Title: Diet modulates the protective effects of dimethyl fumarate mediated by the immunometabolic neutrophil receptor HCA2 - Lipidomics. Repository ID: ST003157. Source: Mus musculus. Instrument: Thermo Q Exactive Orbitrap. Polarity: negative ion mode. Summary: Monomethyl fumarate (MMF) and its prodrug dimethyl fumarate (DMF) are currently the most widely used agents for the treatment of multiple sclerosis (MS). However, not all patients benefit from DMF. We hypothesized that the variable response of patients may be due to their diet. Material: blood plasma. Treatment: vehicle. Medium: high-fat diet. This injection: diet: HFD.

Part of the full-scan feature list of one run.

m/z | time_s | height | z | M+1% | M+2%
704.193 | 217 | 8.9e4 | - | - | -
463.290 | 217 | 6.8e4 | - | - | -
674.183 | 220 | 6.7e5 | 1 | 37 | -
1289.387 | 220 | 5.1e5 | 1 | 77 | 43
658.172 | 220 | 4.1e5 | 1 | 55 | -
1227.333 | 220 | 4.0e5 | 1 | 93 | -
568.176 | 220 | 3.8e5 | 1 | 36 | -
636.143 | 220 | 3.4e5 | 1 | 47 | 28
624.143 | 220 | 2.5e5 | 1 | 41 | -
1247.338 | 220 | 2.5e5 | 1 | 94 | -
540.161 | 220 | 2.3e5 | - | - | -
1573.964 | 220 | 2.2e5 | 1 | 83 | 49
315.041 | 220 | 2.2e5 | - | - | -
526.181 | 220 | 1.8e5 | - | - | -
494.288 | 220 | 1.7e5 | - | - | -
1275.334 | 220 | 1.7e5 | 1 | 68 | 34
632.172 | 220 | 1.6e5 | 1 | 49 | 41
585.158 | 220 | 1.6e5 | - | - | -
732.131 | 220 | 1.6e5 | 1 | 50 | -
344.997 | 220 | 1.4e5 | - | - | -
764.152 | 220 | 1.3e5 | - | - | -
812.107 | 220 | 1.3e5 | - | - | -
1319.297 | 220 | 1.2e5 | 1 | 92 | -
1485.911 | 220 | 1.1e5 | - | - | -
300.004 | 220 | 1.1e5 | - | - | -
592.152 | 220 | 1.0e5 | - | - | -
584.150 | 220 | 9.9e4 | - | - | -
710.150 | 220 | 8.7e4 | - | - | -
615.167 | 220 | 8.0e4 | - | - | -
766.110 | 220 | 8.0e4 | - | - | -
653.144 | 220 | 7.2e4 | - | - | -
616.173 | 220 | 7.1e4 | - | - | -
1287.389 | 220 | 7.1e4 | - | - | -
762.092 | 220 | 6.5e4 | - | - | -
652.136 | 220 | 6.2e4 | - | - | -
614.161 | 220 | 5.8e4 | - | - | -
344.004 | 220 | 5.8e4 | - | - | -
830.080 | 220 | 5.6e4 | - | - | -
525.172 | 220 | 5.5e4 | - | - | -
674.219 | 223 | 6.2e5 | 1 | 51 | -
580.361 | 223 | 5.3e5 | - | - | -
818.124 | 223 | 3.6e5 | 1 | 39 | -
672.120 | 223 | 2.9e5 | 1 | 36 | 33
520.340 | 223 | 2.6e5 | - | - | -
1251.308 | 223 | 2.2e5 | 1 | 66 | -
740.107 | 223 | 2.0e5 | - | - | -
600.166 | 223 | 2.0e5 | 1 | 38 | -
650.139 | 223 | 1.9e5 | - | - | -
886.111 | 223 | 1.8e5 | 1 | 60 | -
466.293 | 223 | 1.5e5 | - | - | -
271.227 | 223 | 1.4e5 | - | - | -
339.199 | 223 | 1.2e5 | - | - | -
524.298 | 223 | 1.1e5 | - | - | -
696.201 | 223 | 9.7e4 | - | - | -
680.154 | 223 | 9.6e4 | - | - | -
808.095 | 223 | 9.2e4 | - | - | -
742.106 | 223 | 8.9e4 | - | - | -
511.157 | 223 | 8.5e4 | - | - | -
884.131 | 223 | 7.7e4 | - | - | -
670.149 | 223 | 6.2e4 | - | - | -
557.107 | 226 | 2.7e5 | - | - | -
462.298 | 226 | 1.7e5 | - | - | -
489.277 | 229 | 2.1e5 | - | - | -
586.165 | 229 | 1.9e5 | - | - | -
313.238 | 229 | 1.8e5 | - | - | -
558.355 | 229 | 1.0e5 | - | - | -
1205.511 | 231 | 6.2e5 | - | - | -
772.324 | 231 | 4.9e5 | 1 | 29 | -
705.340 | 231 | 3.9e5 | - | - | -
393.300 | 231 | 2.6e5 | - | - | -
419.316 | 231 | 2.5e5 | - | - | -
694.429 | 231 | 1.7e5 | - | - | -
373.310 | 231 | 1.5e5 | - | - | -
533.384 | 231 | 1.4e5 | - | - | -
489.357 | 231 | 8.0e4 | - | - | -
840.311 | 233 | 2.8e5 | - | - | -
297.243 | 233 | 8.4e4 | - | - | -
1819.044 | 236 | 5.4e5 | - | - | -
2342.398 | 237 | 4.7e5 | 1 | 190 | -
1821.054 | 237 | 3.1e5 | - | - | -
1108.715 | 237 | 2.3e5 | - | - | -
465.357 | 237 | 2.0e5 | - | - | -
1081.696 | 239 | 7.0e5 | 1 | 57 | -
2798.763 | 239 | 6.9e5 | - | - | -
509.288 | 239 | 5.9e5 | - | - | -
1105.740 | 239 | 4.6e5 | - | - | -
1135.750 | 239 | 4.2e5 | - | - | -
568.004 | 239 | 2.8e5 | - | - | -
508.308 | 243 | 5.3e5 | - | - | -
585.350 | 243 | 3.6e5 | - | - | -
1660.890 | 243 | 3.2e5 | - | - | -
1173.727 | 243 | 2.7e5 | - | - | -
283.272 | 243 | 2.3e5 | - | - | -
325.183 | 243 | 1.8e5 | - | - | -
1527.035 | 245 | 7.9e5 | - | - | -
558.332 | 245 | 7.6e5 | 1 | 31 | 74
1071.659 | 245 | 7.3e5 | 1 | 67 | -
1820.049 | 245 | 6.3e5 | - | - | -
398.233 | 245 | 4.7e5 | - | - | -
1149.683 | 245 | 3.1e5 | - | - | -
309.279 | 245 | 2.2e5 | - | - | -
548.296 | 248 | 7.7e5 | 1 | 18 | -
293.175 | 248 | 4.7e5 | - | - | -
506.324 | 248 | 4.3e5 | - | - | -
1139.647 | 248 | 4.3e5 | - | - | -
1363.673 | 248 | 4.2e5 | - | - | -
626.321 | 248 | 2.9e5 | - | - | -
421.332 | 248 | 2.6e5 | - | - | -
772.324 | 250 | 7.7e5 | - | - | -
840.312 | 250 | 4.8e5 | 1 | 45 | -
476.277 | 250 | 3.7e5 | - | - | -
361.163 | 250 | 3.4e5 | - | - | -
581.455 | 250 | 2.4e5 | - | - | -
894.401 | 250 | 1.4e5 | - | - | -
339.199 | 250 | 1.1e5 | - | - | -
935.345 | 250 | 1.0e5 | - | - | -
680.376 | 250 | 7.7e4 | - | - | -
908.299 | 252 | 3.5e5 | 1 | 34 | -
976.286 | 252 | 2.2e5 | - | - | -
315.041 | 252 | 2.0e5 | - | - | -
1044.274 | 252 | 1.4e5 | - | - | -
364.210 | 252 | 1.3e5 | - | - | -
717.430 | 252 | 1.1e5 | - | - | -
369.300 | 252 | 8.7e4 | - | - | -
922.317 | 252 | 8.5e4 | - | - | -
898.270 | 252 | 7.1e4 | - | - | -
378.153 | 252 | 6.8e4 | - | - | -
409.190 | 252 | 6.2e4 | - | - | -
924.273 | 252 | 6.1e4 | - | - | -
966.258 | 252 | 6.1e4 | - | - | -
682.150 | 252 | 5.1e4 | - | - | -
992.260 | 252 | 5.0e4 | - | - | -
825.108 | 253 | 4.7e5 | 1 | 42 | 29
441.203 | 253 | 1.6e5 | 1 | 19 | -
443.315 | 253 | 1.0e5 | - | - | -
797.113 | 253 | 6.9e4 | - | - | -
990.304 | 253 | 6.5e4 | 1 | 49 | -
952.327 | 253 | 4.2e4 | - | - | -
655.160 | 255 | 1.3e5 | 1 | 57 | 49
313.078 | 255 | 6.3e4 | - | - | -
416.354 | 255 | 5.6e4 | - | - | -
750.138 | 255 | 5.2e4 | 1 | 36 | -
405.190 | 255 | 4.8e4 | - | - | -
396.218 | 257 | 4.8e5 | 1 | 25 | -
583.257 | 257 | 4.5e5 | 1 | 37 | 7
299.259 | 257 | 1.8e5 | 1 | 17 | -
627.221 | 257 | 8.7e4 | 1 | 33 | -
492.346 | 257 | 5.3e4 | - | - | -
649.204 | 257 | 5.1e4 | 1 | 44 | -
552.368 | 257 | 4.7e4 | 1 | 43 | -
329.249 | 258 | 2.1e5 | - | - | -
445.332 | 258 | 2.0e5 | 1 | 28 | -
605.239 | 258 | 1.5e5 | 1 | 40 | -
859.538 | 258 | 1.4e5 | 1 | 54 | -
589.448 | 258 | 1.3e5 | 1 | 40 | -
467.314 | 258 | 1.0e5 | - | - | -
494.327 | 258 | 6.4e4 | 1 | 28 | -
367.247 | 258 | 4.8e4 | - | - | -
397.236 | 258 | 4.6e4 | - | - | -
522.322 | 260 | 1.5e5 | 1 | 28 | -
297.280 | 261 | 1.2e5 | 1 | 21 | -
854.329 | 261 | 1.0e5 | 1 | 33 | -
491.323 | 261 | 7.9e4 | 1 | 32 | -
353.270 | 261 | 4.1e4 | - | - | -
464.315 | 263 | 6.6e5 | 1 | 27 | -
494.362 | 263 | 4.5e5 | 1 | 30 | 6
537.417 | 263 | 4.2e5 | - | - | -
554.384 | 263 | 3.9e5 | 1 | 30 | 6
463.289 | 263 | 2.9e5 | 1 | 23 | -
481.300 | 263 | 2.9e5 | 1 | 27 | 6
650.367 | 263 | 2.2e5 | 1 | 33 | -
559.399 | 263 | 1.5e5 | 1 | 36 | -
718.354 | 263 | 1.5e5 | - | - | -
786.342 | 263 | 1.2e5 | 1 | 37 | -
584.384 | 263 | 9.4e4 | 1 | 20 | -
998.122 | 263 | 5.0e4 | 1 | 51 | 37
622.372 | 263 | 5.0e4 | - | - | -
565.448 | 263 | 4.3e4 | 1 | 40 | -
971.104 | 263 | 4.3e4 | 1 | 58 | 62
467.375 | 265 | 4.7e5 | 1 | 36 | 5
489.357 | 265 | 2.3e5 | 1 | 30 | -
981.132 | 265 | 1.3e5 | 1 | 56 | 32
433.333 | 265 | 5.3e4 | - | - | -
532.303 | 265 | 4.6e4 | - | - | -
524.337 | 267 | 6.9e4 | - | - | -
974.567 | 267 | 6.4e4 | 1 | 51 | -
367.286 | 267 | 3.8e4 | - | - | -
466.331 | 269 | 3.2e5 | 1 | 30 | 5
722.464 | 269 | 9.2e4 | 1 | 44 | -
776.516 | 270 | 2.6e5 | 1 | 48 | 14
511.347 | 270 | 8.5e4 | 1 | 33 | -
844.504 | 270 | 4.1e4 | 1 | 53 | -
447.349 | 272 | 2.8e5 | 1 | 33 | -
591.464 | 272 | 2.2e5 | 1 | 45 | -
469.331 | 272 | 1.5e5 | 1 | 34 | -
613.447 | 272 | 7.2e4 | 1 | 40 | -
762.238 | 272 | 5.0e4 | 1 | 56 | -
501.315 | 273 | 4.5e5 | 1 | 33 | 5
670.447 | 273 | 5.5e4 | 1 | 37 | -
452.279 | 275 | 5.1e4 | - | - | -
423.328 | 277 | 1.3e5 | 1 | 30 | -
427.359 | 277 | 4.5e4 | 1 | 32 | -
562.283 | 279 | 7.5e4 | - | - | -
463.290 | 280 | 2.2e5 | 1 | 36 | -
545.293 | 280 | 1.6e5 | 1 | 39 | -
929.581 | 280 | 1.5e5 | 1 | 74 | -
1165.686 | 280 | 1.1e5 | 1 | 82 | 43
696.462 | 280 | 8.9e4 | 1 | 37 | -
703.506 | 280 | 6.8e4 | - | - | -
485.338 | 280 | 6.5e4 | 1 | 25 | -
613.280 | 280 | 5.6e4 | - | - | -
749.256 | 280 | 5.2e4 | - | - | -
435.349 | 280 | 4.8e4 | - | - | -
1225.779 | 280 | 4.8e4 | - | - | -
459.196 | 280 | 4.6e4 | - | - | -
817.244 | 280 | 4.2e4 | - | - | -
967.573 | 282 | 3.6e5 | 1 | 77 | 51
994.592 | 282 | 2.2e5 | 1 | 65 | 30
323.221 | 282 | 1.9e5 | - | - | -
431.353 | 282 | 1.4e5 | 1 | 33 | -
977.603 | 282 | 1.3e5 | 1 | 52 | -
656.886 | 282 | 1.3e5 | - | - | -
493.391 | 282 | 1.1e5 | 1 | 27 | -
255.233 | 282 | 1.1e5 | - | - | -
475.328 | 282 | 9.8e4 | - | - | -
340.211 | 282 | 9.7e4 | - | - | -
737.419 | 282 | 8.7e4 | - | - | -
799.134 | 282 | 7.1e4 | - | - | -
731.146 | 282 | 7.0e4 | - | - | -
670.902 | 282 | 7.0e4 | - | - | -
539.334 | 282 | 6.9e4 | - | - | -
478.294 | 282 | 6.8e4 | - | - | -
515.373 | 282 | 6.3e4 | 1 | 38 | -
709.433 | 282 | 6.2e4 | 1 | 59 | -
681.268 | 282 | 5.5e4 | - | - | -
527.183 | 282 | 5.4e4 | - | - | -
607.322 | 282 | 5.2e4 | 1 | 48 | -
403.359 | 282 | 4.5e4 | - | - | -
724.874 | 282 | 4.4e4 | - | - | -
461.365 | 282 | 4.3e4 | - | - | -
604.872 | 282 | 4.2e4 | - | - | -
725.488 | 282 | 4.2e4 | - | - | -
582.882 | 282 | 4.1e4 | - | - | -
514.894 | 282 | 3.9e4 | - | - | -
536.885 | 282 | 3.8e4 | - | - | -
471.346 | 284 | 4.0e5 | 1 | 38 | -
520.911 | 284 | 2.8e5 | 1 | 8 | -
588.899 | 284 | 2.8e5 | 1 | 11 | -
594.397 | 284 | 2.0e5 | - | - | -
602.914 | 284 | 1.1e5 | - | - | -
563.432 | 284 | 9.4e4 | 1 | 38 | -
751.920 | 284 | 5.6e4 | - | - | -
423.349 | 284 | 5.0e4 | 1 | 38 | -
578.870 | 284 | 4.7e4 | - | - | -
743.297 | 284 | 4.4e4 | - | - | -
646.858 | 284 | 4.1e4 | - | - | -
315.042 | 286 | 2.0e5 | 1 | 12 | -
344.998 | 286 | 1.2e5 | 1 | 21 | -
534.927 | 286 | 1.1e5 | - | - | -
515.330 | 286 | 1.1e5 | 1 | 33 | -
452.923 | 286 | 9.6e4 | - | - | -
559.471 | 286 | 9.2e4 | - | - | -
311.169 | 286 | 7.7e4 | - | - | -
692.433 | 286 | 7.3e4 | - | - | -
615.946 | 286 | 6.8e4 | - | - | -
683.934 | 286 | 6.4e4 | - | - | -
834.553 | 286 | 6.1e4 | 1 | 63 | -
466.939 | 286 | 5.3e4 | - | - | -
687.338 | 286 | 5.1e4 | 1 | 34 | -
675.309 | 286 | 4.9e4 | 1 | 47 | -
510.882 | 286 | 4.7e4 | - | - | -
409.312 | 286 | 4.5e4 | - | - | -
983.568 | 286 | 4.4e4 | 1 | 41 | -
494.328 | 286 | 4.3e4 | - | - | -
473.283 | 286 | 4.1e4 | - | - | -
481.333 | 286 | 4.1e4 | - | - | -
281.249 | 287 | 4.8e5 | 1 | 18 | -
381.174 | 287 | 4.6e5 | 1 | 21 | -
473.364 | 287 | 3.1e5 | - | - | -
441.088 | 287 | 3.1e5 | 1 | 32 | 8
361.164 | 287 | 2.8e5 | 1 | 22 | -
293.176 | 287 | 2.8e5 | 1 | 21 | -
349.236 | 287 | 2.1e5 | 1 | 25 | -
585.487 | 287 | 1.9e5 | 1 | 35 | -
646.428 | 287 | 1.7e5 | 1 | 62 | -
495.346 | 287 | 1.5e5 | - | - | -
868.345 | 287 | 1.4e5 | 1 | 38 | -
663.427 | 287 | 1.1e5 | 1 | 20 | -
366.226 | 287 | 1.1e5 | 1 | 25 | -
459.327 | 287 | 1.1e5 | 1 | 36 | -
718.447 | 287 | 1.1e5 | 1 | 52 | -
993.414 | 287 | 1.0e5 | - | - | -
662.423 | 287 | 1.0e5 | - | - | -
689.175 | 287 | 1.0e5 | - | - | -
757.162 | 287 | 1.0e5 | - | - | -
825.150 | 287 | 9.6e4 | - | - | -
411.207 | 287 | 9.4e4 | - | - | -
925.426 | 287 | 8.9e4 | - | - | -
547.958 | 287 | 8.8e4 | 1 | 18 | -
378.154 | 287 | 8.3e4 | 1 | 26 | -
1061.402 | 287 | 8.0e4 | 1 | 51 | -
947.591 | 287 | 7.7e4 | 1 | 49 | -
440.081 | 287 | 7.7e4 | - | - | -
721.462 | 287 | 7.6e4 | - | - | -
495.406 | 287 | 7.1e4 | - | - | -
789.451 | 287 | 6.7e4 | 1 | 45 | -
857.438 | 287 | 6.7e4 | - | - | -
621.187 | 287 | 6.7e4 | - | - | -
485.211 | 287 | 6.7e4 | - | - | -
437.310 | 287 | 6.2e4 | - | - | -
595.436 | 287 | 5.9e4 | 1 | 32 | -
553.199 | 287 | 5.8e4 | - | - | -
509.329 | 287 | 5.6e4 | - | - | -
1161.677 | 287 | 5.1e4 | 1 | 57 | -
1297.649 | 287 | 5.1e4 | - | - | -
311.202 | 287 | 4.5e4 | - | - | -
472.177 | 287 | 4.3e4 | - | - | -
400.148 | 287 | 4.2e4 | - | - | -
987.395 | 287 | 4.0e4 | - | - | -
683.157 | 287 | 3.9e4 | - | - | -
353.201 | 287 | 3.9e4 | - | - | -
622.410 | 289 | 2.2e5 | 1 | 33 | -
664.382 | 289 | 2.2e5 | 1 | 33 | -
562.389 | 289 | 1.8e5 | 1 | 38 | -
732.370 | 289 | 1.7e5 | 1 | 39 | -
800.358 | 289 | 1.5e5 | 1 | 31 | -
936.333 | 289 | 1.0e5 | 1 | 35 | -
603.451 | 289 | 9.1e4 | 1 | 35 | -
311.296 | 289 | 8.2e4 | 1 | 20 | -
663.473 | 289 | 8.1e4 | 1 | 34 | -
519.407 | 289 | 7.8e4 | 1 | 35 | -
1004.321 | 289 | 7.6e4 | 1 | 42 | -
729.179 | 289 | 4.8e4 | - | - | -
701.528 | 292 | 1.8e5 | 1 | 47 | 15
455.316 | 292 | 4.4e4 | - | - | -
1072.308 | 292 | 4.3e4 | 1 | 37 | -
1141.685 | 292 | 4.2e4 | - | - | -
433.333 | 293 | 8.2e4 | 1 | 35 | -
832.537 | 293 | 4.3e4 | - | - | -
958.571 | 294 | 1.4e5 | - | - | -
545.422 | 294 | 1.0e5 | 1 | 48 | -
497.362 | 296 | 9.5e4 | - | - | -
760.520 | 297 | 1.5e5 | - | - | -
603.392 | 297 | 9.2e4 | - | - | -
987.620 | 299 | 1.7e5 | 1 | 94 | -
588.403 | 299 | 1.5e5 | - | - | -
523.263 | 300 | 7.7e5 | 1 | 28 | 37
577.318 | 300 | 7.1e5 | 1 | 37 | -
491.320 | 300 | 4.8e5 | 1 | 35 | -
1510.879 | 300 | 4.0e5 | - | - | -
1293.533 | 300 | 3.7e5 | 1 | 56 | -
832.290 | 300 | 3.1e5 | 1 | 60 | -
1361.522 | 300 | 2.3e5 | 1 | 77 | -
645.306 | 300 | 2.2e5 | - | - | -
435.348 | 300 | 2.0e5 | - | - | -
781.281 | 300 | 1.7e5 | - | - | -
751.269 | 300 | 1.6e5 | - | - | -
293.176 | 300 | 1.5e5 | - | - | -
591.251 | 300 | 1.5e5 | - | - | -
425.364 | 300 | 1.4e5 | - | - | -
781.470 | 300 | 1.3e5 | - | - | -
955.233 | 300 | 1.2e5 | - | - | -
754.244 | 300 | 1.1e5 | - | - | -
683.283 | 300 | 1.1e5 | - | - | -
917.256 | 300 | 1.1e5 | - | - | -
429.374 | 300 | 9.5e4 | - | - | -
686.258 | 300 | 8.7e4 | - | - | -
576.472 | 300 | 7.8e4 | - | - | -
1157.561 | 302 | 7.1e5 | 1 | 81 | 36
593.479 | 302 | 6.9e5 | 1 | 35 | -
1225.546 | 302 | 5.5e5 | 1 | 63 | -
805.242 | 302 | 4.0e5 | 1 | 57 | -
595.263 | 302 | 3.0e5 | 1 | 54 | -
475.380 | 302 | 2.7e5 | 1 | 42 | -
659.238 | 302 | 1.7e5 | - | - | -
731.238 | 302 | 1.7e5 | - | - | -
663.250 | 302 | 1.6e5 | - | - | -
795.213 | 302 | 1.6e5 | - | - | -
799.226 | 302 | 1.4e5 | - | - | -
487.380 | 302 | 1.3e5 | - | - | -
863.202 | 302 | 1.3e5 | - | - | -
648.425 | 302 | 1.2e5 | - | - | -
1077.191 | 302 | 1.2e5 | - | - | -
713.293 | 302 | 1.1e5 | - | - | -
887.245 | 302 | 1.1e5 | - | - | -
474.367 | 302 | 1.1e5 | - | - | -
585.160 | 302 | 1.0e5 | - | - | -
900.276 | 302 | 9.5e4 | - | - | -
819.259 | 302 | 8.7e4 | - | - | -
573.453 | 304 | 3.6e5 | 1 | 51 | -
873.229 | 304 | 3.5e5 | 1 | 36 | -
941.218 | 304 | 3.3e5 | 1 | 31 | -
727.226 | 304 | 1.9e5 | - | - | -
778.530 | 307 | 5.8e5 | 1 | 45 | 16
1009.204 | 307 | 1.5e5 | - | - | -
615.462 | 307 | 1.2e5 | - | - | -
753.518 | 309 | 1.0e5 | - | - | -
564.937 | 310 | 5.0e4 | - | - | -
509.331 | 313 | 3.1e5 | 1 | 34 | -
471.346 | 313 | 9.4e4 | - | - | -
